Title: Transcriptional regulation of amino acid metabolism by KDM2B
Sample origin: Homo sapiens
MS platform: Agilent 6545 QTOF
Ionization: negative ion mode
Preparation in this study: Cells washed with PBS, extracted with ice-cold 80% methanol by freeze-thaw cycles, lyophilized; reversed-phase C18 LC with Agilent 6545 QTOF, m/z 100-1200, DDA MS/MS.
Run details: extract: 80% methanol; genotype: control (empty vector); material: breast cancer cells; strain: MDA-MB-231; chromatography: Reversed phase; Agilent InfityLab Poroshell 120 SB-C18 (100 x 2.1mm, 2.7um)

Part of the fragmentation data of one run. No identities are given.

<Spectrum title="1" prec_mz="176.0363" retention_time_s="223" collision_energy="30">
<masses>78.957 100.008 101.004 131.015 133.029 145.029 146.026 146.959 158.925 174.009 176.036</masses>
<heights>63 27 100 6 4 4 48 9 24 7 8</heights>
</Spectrum>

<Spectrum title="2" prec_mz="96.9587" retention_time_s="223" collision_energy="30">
<masses>78.957 96.958</masses>
<heights>100 99</heights>
</Spectrum>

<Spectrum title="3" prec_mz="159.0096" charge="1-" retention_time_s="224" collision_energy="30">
<masses>57.033 67.920 72.992 75.007 86.992 97.064 100.008 101.004 114.987 130.982 141.867 159.010</masses>
<heights>2 1 1 2 2 4 10 17 3 11 2 100</heights>
</Spectrum>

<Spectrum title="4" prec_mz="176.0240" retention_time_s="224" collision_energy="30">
<masses>78.957 100.008 101.004 131.015 133.029 145.028 146.026 146.961 158.925 174.009</masses>
<heights>61 31 100 8 4 7 55 29 25 6</heights>
</Spectrum>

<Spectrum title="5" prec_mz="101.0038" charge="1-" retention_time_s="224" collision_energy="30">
<masses>56.246 68.553 72.171 73.619 74.415 101.004</masses>
<heights>6 6 7 5 6 100</heights>
</Spectrum>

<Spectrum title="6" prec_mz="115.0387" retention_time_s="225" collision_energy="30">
<masses>51.143 60.255 71.804 81.087</masses>
<heights>48 47 100 47</heights>
</Spectrum>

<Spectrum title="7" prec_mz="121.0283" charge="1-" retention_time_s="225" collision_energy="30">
<masses>51.492 52.338 69.405 71.673 103.404 109.686 121.028</masses>
<heights>3 3 3 3 3 3 100</heights>
</Spectrum>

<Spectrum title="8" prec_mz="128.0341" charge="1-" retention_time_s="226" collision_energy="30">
<masses>53.963 58.567 71.427 98.625 111.467 128.034</masses>
<heights>24 26 45 23 28 100</heights>
</Spectrum>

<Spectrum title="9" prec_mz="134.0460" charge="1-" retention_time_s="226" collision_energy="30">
<masses>52.461 66.708 70.847 80.734 84.791 88.460 107.035 134.047</masses>
<heights>5 5 12 5 6 6 11 100</heights>
</Spectrum>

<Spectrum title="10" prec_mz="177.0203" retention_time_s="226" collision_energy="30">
<masses>78.957 100.008 101.004 131.015 146.026 158.925 175.004</masses>
<heights>69 12 100 6 26 25 17</heights>
</Spectrum>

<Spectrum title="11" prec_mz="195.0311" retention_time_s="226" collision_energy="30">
<masses>61.009 89.003 116.999 130.991 160.840 190.999 193.015</masses>
<heights>4 12 7 12 100 5 5</heights>
</Spectrum>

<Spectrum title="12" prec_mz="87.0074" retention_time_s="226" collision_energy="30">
<masses>54.958 56.236 56.470 63.799 87.008</masses>
<heights>16 19 19 20 100</heights>
</Spectrum>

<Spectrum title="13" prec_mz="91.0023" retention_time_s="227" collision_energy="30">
<masses>51.013 54.141 58.932 62.618 69.495 72.503 82.503</masses>
<heights>70 58 65 74 61 100 65</heights>
</Spectrum>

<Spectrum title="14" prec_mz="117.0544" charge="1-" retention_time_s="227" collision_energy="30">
<masses>59.012 73.028 99.924 117.055</masses>
<heights>100 79 38 31</heights>
</Spectrum>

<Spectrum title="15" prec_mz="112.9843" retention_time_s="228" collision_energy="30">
<masses>68.994 112.984</masses>
<heights>100 5</heights>
</Spectrum>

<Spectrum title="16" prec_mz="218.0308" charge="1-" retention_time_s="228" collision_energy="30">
<masses>68.994 72.992 84.023 87.005 101.004 112.984 116.960 131.014 134.833 135.006 145.048 173.025 187.109 201.016 218.031</masses>
<heights>2 2 1 5 3 6 1 2 1 2 1 1 3 2 100</heights>
</Spectrum>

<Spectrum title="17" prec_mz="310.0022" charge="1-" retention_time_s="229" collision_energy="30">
<masses>103.919 146.081 164.071 171.933 217.121 220.008 221.008 238.018 263.997 282.009</masses>
<heights>15 14 7 14 10 100 5 15 25 33</heights>
</Spectrum>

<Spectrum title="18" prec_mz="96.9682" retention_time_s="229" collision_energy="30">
<masses>78.957</masses>
<heights>100</heights>
</Spectrum>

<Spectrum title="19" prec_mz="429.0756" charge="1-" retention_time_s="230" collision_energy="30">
<masses>51.079 87.924 103.919 115.943 118.064 136.169 158.925 164.071 190.183 198.945 217.991 220.005 263.015 263.997 282.010 282.284 291.006 309.020 383.073 401.079</masses>
<heights>7 15 45 13 10 7 10 21 8 7 14 42 8 16 18 8 47 100 10 45</heights>
</Spectrum>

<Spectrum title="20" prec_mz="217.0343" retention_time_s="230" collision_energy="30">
<masses>72.935 75.007 86.009 87.005 101.004 112.984 127.039 133.009 199.022 200.019 217.033</masses>
<heights>2 2 5 4 4 5 2 2 2 2 100</heights>
</Spectrum>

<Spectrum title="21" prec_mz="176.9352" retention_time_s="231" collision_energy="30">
<masses>78.957 100.007 101.004 113.001 131.014 146.026 158.925 175.004 176.935</masses>
<heights>64 13 100 5 8 25 24 20 37</heights>
</Spectrum>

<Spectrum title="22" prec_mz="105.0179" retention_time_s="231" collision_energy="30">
<masses>66.080 72.057 72.992 75.007 105.018</masses>
<heights>11 12 53 25 100</heights>
</Spectrum>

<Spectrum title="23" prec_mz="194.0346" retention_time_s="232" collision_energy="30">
<masses>50.928 55.933 61.009 88.008 89.003 96.968 101.004 116.002 117.000 118.031 119.014 130.991 134.025 146.026 158.845 164.037 186.803 190.004 190.999</masses>
<heights>11 11 51 40 100 16 12 14 57 15 14 77 14 37 24 21 13 13 38</heights>
</Spectrum>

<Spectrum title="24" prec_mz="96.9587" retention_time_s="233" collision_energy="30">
<masses>78.957 79.956 96.958</masses>
<heights>89 5 100</heights>
</Spectrum>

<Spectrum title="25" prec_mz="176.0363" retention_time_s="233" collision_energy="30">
<masses>78.957 100.008 101.004 131.014 145.029 146.026 146.959 158.925 174.008 176.034</masses>
<heights>62 30 100 7 4 44 9 24 6 8</heights>
</Spectrum>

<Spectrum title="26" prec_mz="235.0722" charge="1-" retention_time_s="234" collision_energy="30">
<masses>58.993 72.007 87.924 101.004 102.004 103.000 103.919 130.064 131.069 144.045 146.059 146.937 159.008 174.055 190.051 191.013 217.000 217.998</masses>
<heights>12 11 8 4 12 41 11 68 4 10 19 6 4 100 45 15 4 6</heights>
</Spectrum>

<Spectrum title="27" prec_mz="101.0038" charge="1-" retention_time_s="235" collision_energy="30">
<masses>51.346 53.609 71.644 92.415 101.004</masses>
<heights>7 6 13 6 100</heights>
</Spectrum>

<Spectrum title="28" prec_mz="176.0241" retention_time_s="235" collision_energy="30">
<masses>78.957 100.008 101.004 131.014 145.028 146.026 146.959 158.925 174.009</masses>
<heights>62 32 100 8 8 53 35 25 7</heights>
</Spectrum>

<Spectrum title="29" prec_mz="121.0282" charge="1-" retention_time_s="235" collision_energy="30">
<masses>54.653 60.148 61.444 70.130 71.675 74.315 103.509 121.028</masses>
<heights>3 3 3 3 5 3 3 100</heights>
</Spectrum>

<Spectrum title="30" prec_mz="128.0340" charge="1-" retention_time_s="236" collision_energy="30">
<masses>62.430 62.576 71.231 71.536 75.258 79.550 105.062 128.034</masses>
<heights>34 31 32 66 29 33 40 100</heights>
</Spectrum>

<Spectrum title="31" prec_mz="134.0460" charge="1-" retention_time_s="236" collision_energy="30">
<masses>70.436 71.426 82.650 85.204 93.325 102.538 107.035 134.047</masses>
<heights>5 11 5 5 4 4 12 100</heights>
</Spectrum>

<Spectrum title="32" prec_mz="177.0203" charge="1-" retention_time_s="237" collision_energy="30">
<masses>78.957 100.008 101.004 113.001 131.015 133.029 141.868 146.026 158.925 175.004</masses>
<heights>73 11 100 4 6 4 9 25 29 19</heights>
</Spectrum>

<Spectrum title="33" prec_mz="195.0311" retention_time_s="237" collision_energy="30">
<masses>61.009 89.003 117.000 130.991 160.840 193.015</masses>
<heights>5 10 6 9 100 5</heights>
</Spectrum>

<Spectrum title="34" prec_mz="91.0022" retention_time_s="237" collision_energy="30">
<masses>53.796 70.610 72.663 75.444 78.081 83.633</masses>
<heights>72 82 100 74 81 84</heights>
</Spectrum>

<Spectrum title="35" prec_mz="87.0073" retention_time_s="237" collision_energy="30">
<masses>54.929 63.498 73.111 81.751 87.008</masses>
<heights>20 15 18 21 100</heights>
</Spectrum>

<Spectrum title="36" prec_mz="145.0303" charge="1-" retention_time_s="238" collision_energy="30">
<masses>58.955 87.024 101.004 111.032 145.030</masses>
<heights>4 21 23 6 100</heights>
</Spectrum>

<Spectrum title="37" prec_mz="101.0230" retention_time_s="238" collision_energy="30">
<masses>57.033 60.798 62.437 71.614 72.522 73.172 83.313 90.011</masses>
<heights>100 46 43 46 44 43 60 46</heights>
</Spectrum>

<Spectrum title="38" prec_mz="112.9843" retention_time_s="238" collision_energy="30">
<masses>68.994 112.985</masses>
<heights>100 5</heights>
</Spectrum>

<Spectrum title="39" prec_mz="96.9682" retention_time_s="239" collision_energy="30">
<masses>78.957 79.956</masses>
<heights>100 4</heights>
</Spectrum>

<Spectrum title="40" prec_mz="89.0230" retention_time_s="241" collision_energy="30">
<masses>71.012 71.480 87.007 89.023</masses>
<heights>4 2 2 100</heights>
</Spectrum>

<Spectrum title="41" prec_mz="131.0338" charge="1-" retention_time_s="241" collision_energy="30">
<masses>87.044 110.968 121.848 131.034</masses>
<heights>100 14 15 29</heights>
</Spectrum>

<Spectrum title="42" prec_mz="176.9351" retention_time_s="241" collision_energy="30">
<masses>78.957 92.995 100.008 101.004 113.001 131.014 141.867 146.026 158.925 175.004 176.935</masses>
<heights>63 5 13 100 5 6 7 24 25 19 35</heights>
</Spectrum>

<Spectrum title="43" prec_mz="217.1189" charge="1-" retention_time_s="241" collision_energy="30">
<masses>130.086 143.118 187.109 188.113 217.118</masses>
<heights>25 7 100 6 38</heights>
</Spectrum>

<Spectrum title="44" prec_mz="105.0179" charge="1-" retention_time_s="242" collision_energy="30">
<masses>72.057 72.992 97.104 105.018</masses>
<heights>23 56 16 100</heights>
</Spectrum>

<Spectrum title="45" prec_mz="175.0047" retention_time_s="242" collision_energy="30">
<masses>72.992 100.008 101.004 118.965 131.014 145.028 146.026 146.959</masses>
<heights>5 22 34 7 6 12 25 100</heights>
</Spectrum>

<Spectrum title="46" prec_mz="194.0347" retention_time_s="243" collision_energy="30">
<masses>53.984 60.012 61.009 72.936 75.007 88.008 89.003 116.002 116.998 118.030 130.991 146.026 158.845 160.840 162.838 164.037 190.999</masses>
<heights>10 13 40 12 12 35 100 11 43 11 81 23 55 12 19 19 23</heights>
</Spectrum>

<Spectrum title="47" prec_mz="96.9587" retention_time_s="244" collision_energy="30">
<masses>78.957 79.956 96.958</masses>
<heights>92 5 100</heights>
</Spectrum>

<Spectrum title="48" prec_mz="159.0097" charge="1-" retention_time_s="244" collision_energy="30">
<masses>56.915 57.033 62.987 72.992 92.995 97.064 100.007 101.004 102.987 114.987 119.105 130.983 159.010</masses>
<heights>1 2 2 2 2 6 9 18 2 2 1 12 100</heights>
</Spectrum>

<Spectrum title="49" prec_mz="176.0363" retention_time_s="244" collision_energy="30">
<masses>78.957 100.008 101.004 131.014 146.026 146.959 158.925 174.009 176.035</masses>
<heights>53 29 100 7 43 9 20 7 8</heights>
</Spectrum>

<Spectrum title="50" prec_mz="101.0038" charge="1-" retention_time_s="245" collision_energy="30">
<masses>53.001 57.033 101.004</masses>
<heights>5 8 100</heights>
</Spectrum>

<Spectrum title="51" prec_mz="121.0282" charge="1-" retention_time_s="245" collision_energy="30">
<masses>50.317 51.808 56.445 58.993 71.673 80.587 83.936 86.135 88.656 106.645 115.676 121.028</masses>
<heights>3 3 3 7 6 3 3 3 3 3 3 100</heights>
</Spectrum>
